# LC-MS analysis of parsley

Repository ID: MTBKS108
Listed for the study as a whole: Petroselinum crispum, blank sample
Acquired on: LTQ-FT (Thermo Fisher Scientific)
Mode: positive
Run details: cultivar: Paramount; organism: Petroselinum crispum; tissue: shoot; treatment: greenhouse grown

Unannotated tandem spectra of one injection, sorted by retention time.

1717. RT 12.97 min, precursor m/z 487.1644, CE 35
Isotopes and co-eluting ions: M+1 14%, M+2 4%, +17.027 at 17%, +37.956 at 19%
143.105 | 31; 145.191 | 6; 198.847 | 4; 256.115 | 4; 259.066 | 6; 271.062 | 4; 289.105 | 18; 324.977 | 100; 440.365 | 7

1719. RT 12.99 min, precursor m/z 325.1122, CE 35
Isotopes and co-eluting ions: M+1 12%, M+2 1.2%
127.050 | 4; 144.906 | 4; 146.102 | 3; 162.915 | 10; 163.832 | 4; 212.158 | 2; 213.143 | 5; 247.159 | 2; 253.093 | 2; 254.122 | 3; 258.720 | 4; 259.825 | 4; 268.126 | 22; 269.151 | 100; 270.166 | 12; 270.999 | 10; 272.076 | 10; 288.150 | 6; 288.868 | 31; 289.850 | 29; 306.856 | 5; 308.083 | 4

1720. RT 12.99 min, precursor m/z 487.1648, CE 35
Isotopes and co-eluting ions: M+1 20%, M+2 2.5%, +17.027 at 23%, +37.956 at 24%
145.004 | 8; 224.818 | 7; 270.778 | 16; 289.127 | 19; 306.908 | 7; 324.958 | 100; 450.716 | 11

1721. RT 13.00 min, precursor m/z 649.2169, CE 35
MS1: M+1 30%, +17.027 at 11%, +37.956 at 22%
229.074 | 8; 288.703 | 28; 307.092 | 19; 325.190 | 98; 433.219 | 4; 486.767 | 100

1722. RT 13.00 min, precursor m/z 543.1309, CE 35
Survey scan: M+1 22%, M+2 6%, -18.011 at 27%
363.016 | 23; 381.070 | 100

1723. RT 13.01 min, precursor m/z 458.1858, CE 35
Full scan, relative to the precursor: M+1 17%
369.220 | 100

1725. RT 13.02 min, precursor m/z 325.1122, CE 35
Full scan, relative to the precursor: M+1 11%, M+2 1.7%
96.962 | 2; 126.966 | 10; 144.952 | 18; 162.999 | 24; 216.960 | 3; 222.902 | 3; 247.069 | 4; 253.002 | 9; 258.797 | 16; 268.161 | 8; 271.035 | 33; 288.130 | 16; 288.855 | 100; 307.014 | 12

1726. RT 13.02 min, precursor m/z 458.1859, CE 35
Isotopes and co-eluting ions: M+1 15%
133.964 | 95; 439.400 | 100

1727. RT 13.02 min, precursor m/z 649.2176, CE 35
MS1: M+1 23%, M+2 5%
247.222 | 4; 259.151 | 2; 271.188 | 4; 289.111 | 5; 306.690 | 6; 324.989 | 100; 468.475 | 3; 482.032 | 7; 486.754 | 46; 610.606 | 4; 630.655 | 3

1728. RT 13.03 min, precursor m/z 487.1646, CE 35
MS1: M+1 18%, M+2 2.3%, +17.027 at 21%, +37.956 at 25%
144.859 | 3; 223.080 | 3; 252.923 | 3; 258.959 | 2; 271.102 | 4; 288.855 | 39; 306.954 | 9; 324.924 | 100

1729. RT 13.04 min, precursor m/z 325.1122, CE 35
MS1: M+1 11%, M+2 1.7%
126.958 | 5; 127.991 | 4; 145.065 | 8; 146.028 | 7; 162.836 | 15; 163.920 | 13; 213.200 | 3; 217.839 | 3; 248.026 | 4; 253.929 | 9; 259.056 | 6; 259.985 | 7; 268.177 | 16; 269.176 | 88; 270.267 | 7; 272.005 | 29; 288.814 | 14; 289.898 | 100; 307.982 | 13

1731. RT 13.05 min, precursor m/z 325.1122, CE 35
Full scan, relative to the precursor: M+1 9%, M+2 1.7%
96.949 | 2; 127.022 | 10; 144.912 | 15; 162.848 | 27; 216.996 | 2; 222.963 | 4; 247.109 | 3; 253.112 | 8; 258.878 | 15; 268.114 | 7; 270.921 | 31; 287.185 | 2; 288.222 | 18; 288.839 | 100; 307.102 | 9

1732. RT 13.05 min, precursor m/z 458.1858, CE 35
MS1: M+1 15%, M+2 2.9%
202.921 | 100

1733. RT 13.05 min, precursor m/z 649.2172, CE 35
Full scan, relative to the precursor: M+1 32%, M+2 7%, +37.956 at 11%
229.128 | 4; 235.129 | 5; 253.057 | 13; 270.835 | 2; 288.938 | 28; 324.881 | 100; 422.110 | 3; 451.070 | 3; 468.722 | 7; 486.763 | 29; 592.371 | 5

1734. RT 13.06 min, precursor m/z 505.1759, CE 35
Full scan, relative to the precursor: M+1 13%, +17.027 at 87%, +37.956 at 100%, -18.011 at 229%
198.920 | 5; 217.208 | 2; 224.233 | 13; 252.937 | 16; 253.743 | 10; 259.006 | 4; 272.004 | 4; 288.232 | 3; 289.052 | 31; 289.952 | 37; 308.212 | 3; 325.240 | 100; 326.163 | 89; 444.387 | 10; 486.487 | 14; 487.398 | 42; 488.031 | 5

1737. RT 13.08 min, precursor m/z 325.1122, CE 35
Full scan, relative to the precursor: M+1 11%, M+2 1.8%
97.034 | 2; 127.001 | 10; 144.862 | 17; 162.922 | 29; 199.088 | 2; 216.934 | 2; 223.018 | 3; 247.035 | 5; 252.938 | 10; 258.776 | 16; 268.120 | 8; 271.038 | 34; 287.311 | 2; 288.208 | 14; 288.866 | 100; 307.102 | 9

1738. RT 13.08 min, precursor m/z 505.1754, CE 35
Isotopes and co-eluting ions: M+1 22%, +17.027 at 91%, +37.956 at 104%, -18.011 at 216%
162.877 | 3; 164.069 | 6; 181.205 | 4; 253.225 | 6; 254.092 | 6; 270.764 | 7; 272.151 | 6; 289.053 | 35; 289.989 | 35; 325.132 | 100; 325.883 | 72; 341.680 | 2; 343.337 | 4; 370.233 | 5

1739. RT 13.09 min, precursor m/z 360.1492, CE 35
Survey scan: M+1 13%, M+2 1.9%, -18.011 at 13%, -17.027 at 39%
210.063 | 32; 283.134 | 66; 289.294 | 100; 302.055 | 37

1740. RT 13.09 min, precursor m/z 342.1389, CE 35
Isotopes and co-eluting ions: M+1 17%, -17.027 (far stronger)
162.987 | 7; 180.102 | 24; 253.007 | 2; 258.222 | 2; 271.248 | 16; 281.337 | 3; 288.948 | 56; 314.332 | 3; 324.884 | 100; 325.737 | 4

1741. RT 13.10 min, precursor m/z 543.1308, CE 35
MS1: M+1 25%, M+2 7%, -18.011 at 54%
363.041 | 24; 381.043 | 100

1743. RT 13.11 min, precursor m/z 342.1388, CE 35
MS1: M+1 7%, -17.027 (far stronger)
126.930 | 5; 145.076 | 11; 162.836 | 7; 179.953 | 15; 247.168 | 2; 259.073 | 4; 271.029 | 19; 288.728 | 44; 306.972 | 6; 324.907 | 100

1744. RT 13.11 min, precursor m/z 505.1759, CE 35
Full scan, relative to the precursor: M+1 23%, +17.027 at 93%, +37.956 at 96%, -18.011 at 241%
163.022 | 6; 181.077 | 8; 254.012 | 3; 258.845 | 3; 272.033 | 13; 289.105 | 11; 289.920 | 19; 301.366 | 3; 308.240 | 4; 324.902 | 60; 325.962 | 100; 342.189 | 7; 343.348 | 3; 486.848 | 6; 487.682 | 3

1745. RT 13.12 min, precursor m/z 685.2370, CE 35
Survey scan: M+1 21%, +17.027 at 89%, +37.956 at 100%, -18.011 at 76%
272.187 | 50; 307.886 | 26; 325.021 | 78; 357.807 | 83; 429.771 | 100; 625.285 | 94

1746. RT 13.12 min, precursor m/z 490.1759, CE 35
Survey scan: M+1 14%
147.998 | 100; 309.943 | 7; 325.047 | 2; 328.158 | 2

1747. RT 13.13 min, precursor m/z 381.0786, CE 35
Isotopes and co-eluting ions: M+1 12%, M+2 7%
201.019 | 85; 202.026 | 100; 218.969 | 86; 219.985 | 88; 364.011 | 2

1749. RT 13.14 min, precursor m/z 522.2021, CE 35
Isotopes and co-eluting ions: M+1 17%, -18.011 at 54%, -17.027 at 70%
162.876 | 3; 306.951 | 2; 325.111 | 100; 342.233 | 9; 342.882 | 49; 482.125 | 3; 486.321 | 12; 487.039 | 23; 502.440 | 4; 503.674 | 14; 504.590 | 21

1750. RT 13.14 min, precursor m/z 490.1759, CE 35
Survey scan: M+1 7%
147.932 | 100; 309.765 | 4

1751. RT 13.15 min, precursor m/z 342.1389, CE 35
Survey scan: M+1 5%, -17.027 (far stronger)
126.978 | 5; 162.869 | 8; 179.969 | 25; 216.835 | 5; 240.275 | 7; 241.089 | 2; 243.133 | 3; 270.859 | 6; 279.178 | 3; 286.006 | 3; 288.823 | 58; 305.178 | 3; 324.840 | 100

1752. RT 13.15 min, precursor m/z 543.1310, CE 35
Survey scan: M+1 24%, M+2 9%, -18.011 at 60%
363.163 | 24; 381.104 | 100

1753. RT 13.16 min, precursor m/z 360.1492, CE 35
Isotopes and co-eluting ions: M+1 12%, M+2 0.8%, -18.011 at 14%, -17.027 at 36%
217.334 | 100; 301.290 | 33; 322.613 | 27; 325.553 | 27; 343.617 | 48

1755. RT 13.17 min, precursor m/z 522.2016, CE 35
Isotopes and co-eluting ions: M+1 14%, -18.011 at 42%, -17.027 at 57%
181.096 | 3; 252.811 | 5; 269.071 | 4; 276.941 | 3; 288.943 | 18; 306.912 | 7; 324.967 | 100; 342.342 | 39; 342.964 | 47; 414.842 | 2; 504.109 | 17; 504.788 | 12

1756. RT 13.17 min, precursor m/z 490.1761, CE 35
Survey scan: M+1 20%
147.999 | 100; 327.290 | 4; 327.904 | 2

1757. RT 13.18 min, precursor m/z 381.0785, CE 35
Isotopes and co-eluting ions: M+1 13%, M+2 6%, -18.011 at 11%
186.168 | 10; 200.935 | 97; 202.042 | 76; 218.927 | 67; 220.032 | 100

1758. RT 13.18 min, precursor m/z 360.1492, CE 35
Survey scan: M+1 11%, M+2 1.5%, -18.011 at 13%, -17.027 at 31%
187.039 | 100; 251.133 | 97; 342.836 | 78; 343.964 | 92

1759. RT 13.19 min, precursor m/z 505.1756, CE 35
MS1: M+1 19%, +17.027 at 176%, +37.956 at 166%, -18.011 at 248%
162.157 | 5; 162.948 | 8; 180.800 | 2; 242.006 | 3; 254.167 | 5; 271.103 | 4; 272.142 | 11; 288.183 | 3; 288.912 | 3; 289.917 | 19; 307.957 | 5; 313.289 | 2; 324.944 | 55; 326.081 | 100; 342.146 | 4; 484.999 | 3; 487.833 | 22

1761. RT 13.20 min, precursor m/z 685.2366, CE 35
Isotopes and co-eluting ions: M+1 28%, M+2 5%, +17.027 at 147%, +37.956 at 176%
341.330 | 25; 342.334 | 20; 355.170 | 100; 482.354 | 10; 487.190 | 15; 504.720 | 21; 614.188 | 32; 666.905 | 61

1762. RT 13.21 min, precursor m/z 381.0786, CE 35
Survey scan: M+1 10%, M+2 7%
201.106 | 71; 201.953 | 68; 218.875 | 91; 220.057 | 100; 310.234 | 2; 363.066 | 4

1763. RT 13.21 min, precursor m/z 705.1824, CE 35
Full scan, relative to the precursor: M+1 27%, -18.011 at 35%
363.050 | 6; 381.144 | 11; 525.221 | 31; 533.123 | 3; 543.162 | 100

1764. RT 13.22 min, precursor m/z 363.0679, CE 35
146.852 | 2; 200.175 | 15; 200.981 | 4; 213.179 | 4; 272.101 | 46; 273.241 | 2; 281.291 | 100; 282.171 | 19; 321.157 | 5; 326.855 | 29; 327.686 | 2; 344.160 | 16; 345.088 | 28

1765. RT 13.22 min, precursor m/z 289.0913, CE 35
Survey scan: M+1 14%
98.998 | 5; 117.063 | 15; 124.975 | 5; 126.970 | 79; 134.946 | 5; 140.963 | 6; 145.031 | 16; 153.071 | 6; 161.043 | 7; 163.097 | 5; 165.126 | 6; 177.049 | 5; 181.103 | 8; 198.987 | 6; 210.265 | 11; 210.961 | 18; 225.083 | 5; 240.950 | 11; 243.184 | 8; 252.932 | 30; 259.030 | 4; 271.009 | 100

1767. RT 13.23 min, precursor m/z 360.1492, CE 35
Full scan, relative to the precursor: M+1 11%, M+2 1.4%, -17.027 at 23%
180.008 | 13; 198.113 | 5; 258.852 | 4; 276.925 | 4; 288.906 | 12; 307.102 | 6; 324.196 | 8; 324.809 | 100; 342.018 | 23; 342.892 | 81

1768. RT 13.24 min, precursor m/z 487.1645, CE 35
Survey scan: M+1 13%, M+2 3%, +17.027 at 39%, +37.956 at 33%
147.064 | 100; 210.893 | 11; 252.866 | 12; 270.263 | 17; 308.058 | 15; 357.362 | 29; 359.798 | 18; 431.239 | 26

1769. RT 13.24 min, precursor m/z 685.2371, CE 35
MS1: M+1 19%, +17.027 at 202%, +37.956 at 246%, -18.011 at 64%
269.329 | 23; 341.408 | 23; 342.992 | 11; 430.180 | 31; 488.024 | 71; 552.869 | 31; 667.238 | 100

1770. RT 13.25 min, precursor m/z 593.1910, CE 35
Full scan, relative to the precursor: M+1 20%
194.881 | 5; 217.186 | 3; 230.879 | 5; 264.839 | 3; 284.884 | 100; 308.764 | 18; 310.958 | 4; 323.137 | 3; 328.904 | 23; 363.141 | 3; 387.003 | 9; 404.906 | 15; 409.898 | 3; 416.819 | 10; 440.012 | 6; 441.021 | 17; 441.788 | 3; 442.884 | 12; 443.484 | 9; 460.305 | 16; 460.917 | 55; 574.945 | 22

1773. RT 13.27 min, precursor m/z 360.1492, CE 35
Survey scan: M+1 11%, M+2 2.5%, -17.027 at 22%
126.930 | 3; 144.986 | 4; 162.893 | 7; 179.891 | 6; 198.072 | 6; 258.715 | 4; 276.758 | 3; 288.959 | 18; 307.011 | 6; 323.913 | 9; 324.906 | 100; 342.126 | 13; 342.799 | 68

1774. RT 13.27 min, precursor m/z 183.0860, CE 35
68.967 | 4; 98.963 | 3; 111.055 | 3; 129.054 | 11; 147.034 | 63; 164.926 | 100

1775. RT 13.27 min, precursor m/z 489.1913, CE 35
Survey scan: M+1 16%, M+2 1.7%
206.993 | 93; 444.454 | 100; 445.320 | 44; 471.194 | 40

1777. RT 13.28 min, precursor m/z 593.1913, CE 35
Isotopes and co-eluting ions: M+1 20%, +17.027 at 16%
228.993 | 9; 248.998 | 3; 250.144 | 4; 253.101 | 3; 284.805 | 100; 290.961 | 4; 308.948 | 21; 311.155 | 17; 329.104 | 10; 380.432 | 3; 387.198 | 8; 404.961 | 8; 406.386 | 3; 416.475 | 8; 423.007 | 4; 429.979 | 3; 440.890 | 50; 442.968 | 31; 460.407 | 21; 461.010 | 73; 572.943 | 3; 575.153 | 16

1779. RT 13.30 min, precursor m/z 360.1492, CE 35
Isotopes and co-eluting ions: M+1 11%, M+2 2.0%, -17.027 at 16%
126.875 | 4; 144.894 | 3; 162.921 | 4; 179.965 | 9; 198.105 | 8; 259.010 | 5; 288.945 | 11; 306.241 | 4; 306.866 | 11; 323.969 | 16; 324.801 | 100; 341.899 | 10; 342.807 | 82

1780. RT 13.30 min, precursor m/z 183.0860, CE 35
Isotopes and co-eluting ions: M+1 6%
68.918 | 4; 98.973 | 3; 111.025 | 3; 128.989 | 11; 146.990 | 65; 164.916 | 100

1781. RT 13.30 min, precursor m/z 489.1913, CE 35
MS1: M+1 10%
207.219 | 96; 244.502 | 46; 286.297 | 45; 401.285 | 100

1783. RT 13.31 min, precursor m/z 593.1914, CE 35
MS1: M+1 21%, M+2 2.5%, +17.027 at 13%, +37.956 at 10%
230.853 | 9; 237.130 | 2; 273.145 | 3; 284.949 | 58; 308.691 | 12; 309.377 | 3; 311.123 | 8; 328.973 | 12; 416.673 | 6; 424.946 | 2; 440.828 | 18; 442.974 | 40; 460.086 | 3; 460.865 | 100; 521.365 | 2; 574.886 | 19

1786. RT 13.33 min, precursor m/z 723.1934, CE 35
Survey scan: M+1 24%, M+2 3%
348.237 | 79; 440.703 | 87; 539.223 | 100

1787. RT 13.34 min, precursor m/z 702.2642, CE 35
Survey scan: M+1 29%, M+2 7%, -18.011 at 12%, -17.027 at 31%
406.904 | 74; 438.300 | 81; 474.210 | 43; 613.378 | 100; 667.538 | 43

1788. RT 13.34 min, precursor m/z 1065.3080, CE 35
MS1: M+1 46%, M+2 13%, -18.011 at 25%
698.179 | 25; 716.453 | 14; 901.539 | 45; 919.417 | 100

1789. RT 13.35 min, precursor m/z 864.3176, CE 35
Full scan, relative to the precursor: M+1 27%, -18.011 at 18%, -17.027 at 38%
660.016 | 100

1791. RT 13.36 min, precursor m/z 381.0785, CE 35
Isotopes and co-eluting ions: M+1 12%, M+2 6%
177.012 | 2; 201.024 | 83; 219.045 | 100

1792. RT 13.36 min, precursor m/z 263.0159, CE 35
82.890 | 2; 83.970 | 14; 100.961 | 4; 111.067 | 3; 129.103 | 40; 130.035 | 53; 146.107 | 4; 147.089 | 93; 199.130 | 14; 201.071 | 8; 202.020 | 11; 203.086 | 9; 206.226 | 5; 209.081 | 29; 217.125 | 24; 227.071 | 100; 227.908 | 10; 244.976 | 97; 246.066 | 17; 247.023 | 10; 254.285 | 4

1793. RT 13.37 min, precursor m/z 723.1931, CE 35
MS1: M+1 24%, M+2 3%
543.201 | 87; 552.959 | 100

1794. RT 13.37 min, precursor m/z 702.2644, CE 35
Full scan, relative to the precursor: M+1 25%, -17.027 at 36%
377.568 | 27; 513.375 | 25; 532.502 | 100

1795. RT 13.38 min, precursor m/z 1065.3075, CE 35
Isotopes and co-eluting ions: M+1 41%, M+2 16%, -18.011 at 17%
698.382 | 16; 844.300 | 54; 901.243 | 31; 919.424 | 100

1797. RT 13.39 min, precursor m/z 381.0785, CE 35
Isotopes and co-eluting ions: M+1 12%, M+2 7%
200.825 | 100; 218.984 | 100

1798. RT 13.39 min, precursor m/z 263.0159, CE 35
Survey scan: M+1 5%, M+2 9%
84.046 | 12; 101.029 | 3; 116.129 | 2; 129.067 | 28; 130.048 | 39; 133.980 | 8; 147.032 | 100; 160.919 | 4; 165.003 | 4; 173.182 | 3; 187.181 | 3; 188.083 | 2; 199.134 | 18; 201.914 | 3; 202.952 | 5; 204.059 | 4; 209.150 | 25; 217.161 | 8; 218.037 | 3; 227.096 | 51; 228.128 | 3; 245.072 | 69
